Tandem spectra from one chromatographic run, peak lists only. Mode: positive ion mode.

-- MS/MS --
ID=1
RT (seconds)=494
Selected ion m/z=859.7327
|mass/charge|rel_int|
|---|---|
|184.073|19|
|801.679|100|
|859.733|17|

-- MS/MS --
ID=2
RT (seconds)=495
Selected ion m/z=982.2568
|mass/charge|rel_int|
|---|---|
|223.064|1|
|266.998|2|
|281.050|5|
|297.082|2|
|299.062|1|
|341.018|6|
|355.070|23|
|371.101|25|
|429.088|12|
|445.119|17|
|503.106|2|
|519.138|3|
|982.255|100|

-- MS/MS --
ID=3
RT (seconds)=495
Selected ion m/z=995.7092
|mass/charge|rel_int|
|---|---|
|184.073|11|
|801.680|100|
|995.711|26|

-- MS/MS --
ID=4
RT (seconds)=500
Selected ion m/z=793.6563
|mass/charge|rel_int|
|---|---|
|59.063|3|
|184.073|10|
|185.077|2|
|186.078|1|
|604.535|2|
|652.534|1|
|733.490|1|
|734.513|1|
|734.593|4|
|734.616|1|
|735.568|4|
|735.611|2|
|762.604|1|
|784.557|1|
|793.656|100|

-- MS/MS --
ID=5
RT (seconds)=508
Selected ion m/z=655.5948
|mass/charge|rel_int|
|---|---|
|59.062|22|
|282.279|4|
|283.281|3|
|300.277|4|
|355.286|6|
|356.286|4|
|381.297|6|
|382.298|2|
|382.327|2|
|384.319|7|
|397.392|2|
|409.332|2|
|410.333|3|
|438.370|4|
|521.462|3|
|550.500|14|
|578.531|1|
|619.612|9|
|620.569|5|
|635.584|3|
|637.631|33|
|655.595|100|

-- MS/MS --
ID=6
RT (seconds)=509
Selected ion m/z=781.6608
|mass/charge|rel_int|
|---|---|
|59.064|9|
|146.978|1|
|184.076|10|
|185.078|5|
|282.284|6|
|385.278|7|
|563.470|2|
|597.478|6|
|598.471|8|
|598.491|4|
|598.539|5|
|598.563|8|
|619.533|2|
|661.486|8|
|721.539|6|
|721.593|9|
|721.620|2|
|722.467|12|
|722.550|7|
|746.626|6|
|764.498|2|
|764.550|4|
|764.658|2|
|781.667|100|

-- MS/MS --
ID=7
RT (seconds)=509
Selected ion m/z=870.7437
|mass/charge|rel_int|
|---|---|
|59.064|3|
|184.072|11|
|632.624|8|
|676.621|7|
|794.680|13|
|794.727|2|
|812.608|48|
|812.684|7|
|816.679|2|
|835.690|5|
|837.664|2|
|838.681|2|
|838.710|2|
|839.696|3|
|867.944|2|
|870.739|100|

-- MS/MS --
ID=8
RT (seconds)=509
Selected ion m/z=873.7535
|mass/charge|rel_int|
|---|---|
|184.074|13|
|815.699|100|
|873.747|20|

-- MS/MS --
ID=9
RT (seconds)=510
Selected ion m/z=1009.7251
|mass/charge|rel_int|
|---|---|
|184.074|11|
|815.698|100|
|1009.723|24|

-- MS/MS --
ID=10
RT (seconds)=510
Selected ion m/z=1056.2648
|mass/charge|rel_int|
|---|---|
|207.040|1|
|223.063|1|
|281.049|3|
|297.085|1|
|299.064|1|
|341.018|2|
|355.069|12|
|371.102|17|
|415.037|1|
|429.086|9|
|445.119|11|
|503.102|3|
|519.140|3|
|815.715|2|
|837.682|1|
|838.693|1|
|1056.274|100|

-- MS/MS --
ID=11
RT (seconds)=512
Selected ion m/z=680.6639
|mass/charge|rel_int|
|---|---|
|59.063|14|
|264.266|1|
|381.297|2|
|383.316|2|
|407.315|1|
|409.333|1|
|435.350|1|
|463.376|1|
|495.265|2|
|519.435|1|
|547.468|1|
|551.330|3|
|575.499|1|
|603.532|1|
|604.599|4|
|607.388|3|
|622.612|1|
|662.644|1|
|663.450|10|
|678.491|1|
|680.665|100|

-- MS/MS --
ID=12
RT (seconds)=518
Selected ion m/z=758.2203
|mass/charge|rel_int|
|---|---|
|147.067|1|
|184.073|3|
|207.033|1|
|221.083|3|
|225.041|1|
|266.997|1|
|281.049|15|
|295.103|1|
|299.059|3|
|326.966|1|
|341.016|6|
|355.070|5|
|359.028|1|
|415.035|5|
|429.089|8|
|475.005|1|
|503.107|12|
|563.076|1|
|755.818|1|
|758.220|100|

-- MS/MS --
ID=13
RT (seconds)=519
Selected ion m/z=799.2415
|mass/charge|rel_int|
|---|---|
|59.063|8|
|184.072|4|
|217.017|18|
|411.043|51|
|587.059|3|
|587.081|6|
|605.059|10|
|605.078|6|
|605.104|4|
|760.607|3|
|799.242|100|

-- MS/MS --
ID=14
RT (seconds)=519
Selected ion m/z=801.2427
|mass/charge|rel_int|
|---|---|
|59.062|8|
|184.072|58|
|195.035|9|
|217.015|6|
|411.058|4|
|783.657|3|
|801.247|100|

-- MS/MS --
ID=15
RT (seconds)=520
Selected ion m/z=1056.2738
|mass/charge|rel_int|
|---|---|
|266.997|1|
|281.051|3|
|297.082|1|
|299.062|1|
|341.018|4|
|355.070|17|
|371.101|21|
|429.089|10|
|445.119|14|
|503.108|2|
|519.138|3|
|1056.274|100|

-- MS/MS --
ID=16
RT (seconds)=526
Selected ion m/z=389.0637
|mass/charge|rel_int|
|---|---|
|116.969|24|
|195.036|100|
|371.055|22|
|389.066|7|

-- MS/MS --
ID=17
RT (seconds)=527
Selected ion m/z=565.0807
|mass/charge|rel_int|
|---|---|
|195.037|20|
|329.009|13|
|371.055|100|

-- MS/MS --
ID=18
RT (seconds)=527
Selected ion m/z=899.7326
|mass/charge|rel_int|
|---|---|
|59.062|3|
|59.075|1|
|116.965|1|
|195.036|29|
|705.563|15|
|705.588|14|
|837.674|5|
|838.671|10|
|839.571|3|
|839.650|4|
|839.681|14|
|839.714|8|
|840.592|18|
|864.730|3|
|881.720|3|
|881.756|8|
|899.744|100|

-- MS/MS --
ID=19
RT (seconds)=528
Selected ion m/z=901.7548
|mass/charge|rel_int|
|---|---|
|59.063|3|
|195.035|3|
|696.626|3|
|707.364|4|
|718.607|3|
|718.640|2|
|841.613|4|
|842.606|30|
|898.828|2|
|901.750|100|

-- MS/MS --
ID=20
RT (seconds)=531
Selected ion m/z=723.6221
|mass/charge|rel_int|
|---|---|
|59.063|13|
|301.220|3|
|327.072|3|
|369.349|14|
|370.354|21|
|580.346|9|
|618.618|4|
|663.531|3|
|706.498|57|
|723.614|100|

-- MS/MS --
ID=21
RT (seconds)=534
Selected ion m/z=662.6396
|mass/charge|rel_int|
|---|---|
|262.255|28|
|264.271|8|
|280.260|7|
|644.632|100|
|662.639|80|

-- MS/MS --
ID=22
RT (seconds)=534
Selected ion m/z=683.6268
|mass/charge|rel_int|
|---|---|
|59.061|9|
|248.246|4|
|265.243|4|
|315.191|5|
|383.316|57|
|384.318|44|
|385.348|16|
|386.352|16|
|409.336|61|
|410.334|69|
|411.341|5|
|412.345|14|
|437.356|5|
|438.367|8|
|440.379|9|
|522.456|6|
|550.491|25|
|577.525|21|
|578.520|100|
|620.645|11|
|647.664|9|
|665.627|9|
|665.672|24|
|666.458|13|
|666.575|11|

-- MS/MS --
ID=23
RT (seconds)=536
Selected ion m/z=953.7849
|mass/charge|rel_int|
|---|---|
|59.062|3|
|184.074|2|
|576.518|1|
|672.619|2|
|674.636|1|
|758.568|3|
|759.572|18|
|759.636|2|
|809.608|2|
|810.598|1|
|837.682|1|
|893.645|1|
|895.706|2|
|953.790|100|

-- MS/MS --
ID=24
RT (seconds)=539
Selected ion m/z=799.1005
|mass/charge|rel_int|
|---|---|
|217.018|48|
|411.044|100|
|605.074|30|
|799.105|15|

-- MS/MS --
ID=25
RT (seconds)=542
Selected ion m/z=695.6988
|mass/charge|rel_int|
|---|---|
|264.267|21|
|580.536|100|
|614.620|6|
|632.632|78|
|650.643|29|
|660.590|4|
|695.700|7|

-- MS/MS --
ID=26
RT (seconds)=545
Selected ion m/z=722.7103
|mass/charge|rel_int|
|---|---|
|59.063|14|
|369.357|2|
|370.353|1|
|371.353|1|
|425.359|2|
|451.372|1|
|491.404|1|
|505.426|1|
|533.447|1|
|547.465|2|
|581.541|1|
|607.551|1|
|628.645|1|
|646.649|4|
|687.616|1|
|704.699|3|
|705.503|4|
|705.595|2|
|720.415|1|
|722.713|100|

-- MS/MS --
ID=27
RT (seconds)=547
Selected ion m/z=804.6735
|mass/charge|rel_int|
|---|---|
|184.074|15|
|313.278|1|
|493.416|2|
|493.440|1|
|495.452|1|
|505.406|1|
|521.438|1|
|521.463|1|
|545.451|1|
|545.481|1|
|549.477|1|
|573.484|6|
|575.506|4|
|577.518|1|
|601.518|4|
|621.481|4|
|745.451|3|
|745.480|3|
|746.571|2|
|746.599|1|
|769.590|1|
|769.633|1|
|787.646|2|
|804.678|100|

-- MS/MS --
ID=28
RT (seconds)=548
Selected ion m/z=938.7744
|mass/charge|rel_int|
|---|---|
|575.505|13|
|576.507|5|
|577.513|5|
|601.519|23|
|621.491|6|
|623.499|10|
|647.500|9|
|880.716|12|
|903.736|100|
|938.769|75|

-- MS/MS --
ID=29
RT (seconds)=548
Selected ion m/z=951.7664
|mass/charge|rel_int|
|---|---|
|59.059|1|
|59.067|3|
|184.072|2|
|601.517|6|
|652.472|1|
|757.563|6|
|891.589|5|
|893.713|8|
|916.754|10|
|934.592|6|
|951.778|100|

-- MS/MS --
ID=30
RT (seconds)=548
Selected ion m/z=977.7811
|mass/charge|rel_int|
|---|---|
|184.077|7|
|782.555|3|
|782.572|3|
|783.571|53|
|833.606|4|
|919.715|15|
|977.788|100|

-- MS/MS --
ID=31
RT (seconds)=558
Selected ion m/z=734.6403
|mass/charge|rel_int|
|---|---|
|184.071|3|
|247.246|2|
|303.222|1|
|361.355|2|
|369.350|22|
|371.051|1|
|371.355|2|
|389.075|3|
|461.359|5|
|495.445|2|
|549.473|2|
|551.506|16|
|551.526|1|
|575.494|2|
|575.511|2|
|609.230|1|
|641.631|12|
|641.653|3|
|671.543|2|
|671.596|4|
|676.671|2|
|716.627|6|
|734.630|100|

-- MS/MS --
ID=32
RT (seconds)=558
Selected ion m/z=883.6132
|mass/charge|rel_int|
|---|---|
|116.968|6|
|184.074|20|
|195.035|100|
|217.020|4|
|337.272|6|
|571.476|10|
|572.479|28|
|573.478|9|
|573.499|6|
|574.491|33|
|587.468|7|
|598.494|11|
|599.506|6|
|600.500|8|
|689.566|12|
|779.589|15|
|848.663|22|
|866.682|6|
|866.713|6|
|883.613|98|

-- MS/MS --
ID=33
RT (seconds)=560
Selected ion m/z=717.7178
|mass/charge|rel_int|
|---|---|
|59.064|100|
|60.066|7|
|184.075|30|
|259.207|13|
|369.339|12|
|459.303|7|
|640.634|4|

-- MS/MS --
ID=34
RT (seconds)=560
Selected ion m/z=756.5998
|mass/charge|rel_int|
|---|---|
|184.073|3|
|337.241|11|
|355.252|5|
|397.294|1|
|694.351|1|
|696.582|30|
|714.599|1|
|756.603|100|

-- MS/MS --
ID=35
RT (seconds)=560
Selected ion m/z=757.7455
|mass/charge|rel_int|
|---|---|
|100.112|25|
|184.072|8|
|337.242|12|
|338.241|12|
|355.250|4|
|356.256|2|
|696.569|4|
|697.586|38|
|740.519|2|
|757.739|100|

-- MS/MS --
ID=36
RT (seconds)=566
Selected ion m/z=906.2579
|mass/charge|rel_int|
|---|---|
|221.086|2|
|281.051|4|
|295.104|1|
|299.064|1|
|341.020|4|
|355.071|13|
|415.037|1|
|429.089|17|
|489.060|1|
|503.106|2|
|651.135|1|
|906.258|100|

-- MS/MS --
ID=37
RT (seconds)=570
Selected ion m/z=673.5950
|mass/charge|rel_int|
|---|---|
|147.116|6|
|161.132|5|
|243.213|4|
|305.251|10|
|367.325|5|
|367.349|6|
|369.354|100|
|638.597|6|
|673.590|64|

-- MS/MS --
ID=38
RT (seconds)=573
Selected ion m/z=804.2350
|mass/charge|rel_int|
|---|---|
|207.046|5|
|223.066|19|
|266.994|14|
|281.052|21|
|297.081|15|
|299.055|10|
|341.025|16|
|355.071|59|
|370.363|4|
|371.101|68|
|429.081|22|
|429.098|9|
|445.117|20|
|492.378|5|
|499.680|45|
|500.689|39|
|501.700|14|
|502.697|6|
|521.504|9|
|523.525|8|
|539.534|4|
|600.518|11|
|611.879|41|
|612.872|8|
|612.900|4|
|613.873|13|
|785.755|19|
|804.234|100|

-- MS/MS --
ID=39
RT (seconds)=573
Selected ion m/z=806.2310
|mass/charge|rel_int|
|---|---|
|184.072|10|
|209.011|11|
|223.063|15|
|266.993|10|
|281.052|24|
|282.050|13|
|297.081|12|
|297.097|9|
|299.074|11|
|341.018|20|
|342.022|13|
|343.019|11|
|355.072|64|
|356.073|26|
|357.073|22|
|371.099|53|
|372.103|35|
|373.100|24|
|429.096|20|
|430.101|9|
|431.087|18|
|445.120|22|
|447.118|21|
|500.692|16|
|501.694|64|
|613.889|26|
|747.484|10|
|806.233|100|

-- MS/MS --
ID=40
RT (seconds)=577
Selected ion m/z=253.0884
|mass/charge|rel_int|
|---|---|
|59.063|39|
|116.969|67|
|134.979|7|
|195.037|100|

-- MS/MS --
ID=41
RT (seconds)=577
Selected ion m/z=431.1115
|mass/charge|rel_int|
|---|---|
|116.969|14|
|195.036|62|
|237.084|100|

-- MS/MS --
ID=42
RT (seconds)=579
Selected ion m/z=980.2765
|mass/charge|rel_int|
|---|---|
|207.032|1|
|221.085|6|
|281.052|12|
|295.104|3|
|299.062|2|
|341.018|6|
|355.071|15|
|359.029|1|
|369.123|2|
|415.037|4|
|429.089|23|
|503.108|20|
|963.242|4|
|980.275|100|

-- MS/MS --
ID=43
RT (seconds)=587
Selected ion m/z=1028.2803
|mass/charge|rel_int|
|---|---|
|147.062|1|
|149.048|3|
|184.070|1|
|266.998|2|
|281.053|10|
|282.054|3|
|297.080|1|
|298.086|3|
|299.068|2|
|341.014|13|
|341.038|2|
|355.066|20|
|356.058|2|
|356.066|6|
|356.074|1|
|371.096|10|
|372.099|10|
|373.108|7|
|429.084|21|
|431.086|8|
|445.114|3|
|445.140|6|
|519.122|2|
|594.182|2|
|834.598|8|
|847.665|7|
|1028.288|100|

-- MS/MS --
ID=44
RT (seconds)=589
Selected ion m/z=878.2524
|mass/charge|rel_int|
|---|---|
|223.063|13|
|266.999|10|
|281.050|32|
|297.083|13|
|299.061|7|
|341.018|25|
|355.070|96|
|359.029|4|
|371.101|84|
|429.088|39|
|445.119|37|
|503.103|10|
|878.252|100|

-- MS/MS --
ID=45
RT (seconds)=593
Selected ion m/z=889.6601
|mass/charge|rel_int|
|---|---|
|574.491|2|
|575.504|1|
|576.504|2|
|577.510|2|
|578.498|1|
|590.492|1|
|601.518|6|
|602.519|11|
|604.530|1|
|854.788|1|
|872.719|1|
|872.742|1|
|886.791|1|
|886.876|1|
|889.667|100|

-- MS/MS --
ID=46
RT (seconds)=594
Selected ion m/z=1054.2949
|mass/charge|rel_int|
|---|---|
|207.032|2|
|221.085|10|
|281.051|15|
|295.103|5|
|299.062|4|
|341.017|7|
|355.070|33|
|359.028|1|
|369.121|3|
|415.037|6|
|429.088|24|
|489.052|1|
|503.107|22|
|577.125|7|
|1037.267|9|
|1050.903|2|
|1054.291|100|

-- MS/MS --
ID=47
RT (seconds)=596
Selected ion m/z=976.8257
|mass/charge|rel_int|
|---|---|
|83.086|1|
|100.113|6|
|184.075|2|
|597.478|1|
|599.493|1|
|599.518|1|
|600.505|2|
|602.523|1|
|636.465|1|
|647.498|1|
|649.518|1|
|664.527|1|
|695.454|1|
|782.569|13|
|782.605|3|
|782.691|1|
|818.707|2|
|819.734|1|
|825.705|1|
|850.701|1|
|891.714|1|
|894.745|1|
|916.687|1|
|959.798|1|
|959.838|1|
|973.509|1|
|973.668|2|
|976.829|100|

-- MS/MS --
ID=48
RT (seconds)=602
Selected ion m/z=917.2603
|mass/charge|rel_int|
|---|---|
|223.065|5|
|267.000|5|
|281.052|12|
|282.051|4|
|297.080|4|
|341.019|8|
|342.021|5|
|355.070|33|
|356.072|16|
|357.068|14|
|371.100|28|
|372.104|14|
|373.098|11|
|374.101|3|
|429.085|14|
|430.088|8|
|431.086|8|
|445.120|14|
|446.121|8|
|447.117|7|
|602.518|4|
|603.533|24|
|604.538|52|
|605.537|60|
|606.545|4|
|617.507|4|
|899.754|18|
|917.262|100|

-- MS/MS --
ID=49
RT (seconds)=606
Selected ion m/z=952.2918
|mass/charge|rel_int|
|---|---|
|223.065|10|
|266.997|12|
|281.051|29|
|285.011|4|
|297.083|11|
|299.062|6|
|341.020|29|
|355.072|99|
|359.030|5|
|371.101|100|
|415.039|6|
|429.089|51|
|445.120|58|
|503.106|14|
|519.143|6|
|758.559|8|
|758.585|4|

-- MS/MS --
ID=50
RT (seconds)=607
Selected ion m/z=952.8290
|mass/charge|rel_int|
|---|---|
|100.114|13|
|221.087|4|
|223.063|11|
|267.000|11|
|281.053|28|
|282.053|4|
|297.085|13|
|299.064|8|
|341.020|29|
|342.021|6|
|355.070|95|
|356.071|23|
|359.027|6|
|371.101|100|
|372.104|23|
|415.040|8|
|429.089|50|
|430.092|14|
|445.123|46|
|446.123|15|
|503.108|15|
|504.102|5|
|519.141|7|
|758.570|22|
|949.695|4|

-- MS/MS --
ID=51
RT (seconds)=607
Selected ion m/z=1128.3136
|mass/charge|rel_int|
|---|---|
|207.033|1|
|221.086|8|
|281.052|10|
|295.104|5|
|299.063|2|
|341.019|5|
|355.071|26|
|359.029|1|
|369.122|4|
|415.037|3|
|429.089|29|
|489.055|1|
|503.108|13|
|577.126|4|
|651.145|2|
|1095.255|2|
|1111.286|11|
|1124.674|2|
|1128.310|100|

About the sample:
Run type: pooled QC
Method: positive mode
Dataset: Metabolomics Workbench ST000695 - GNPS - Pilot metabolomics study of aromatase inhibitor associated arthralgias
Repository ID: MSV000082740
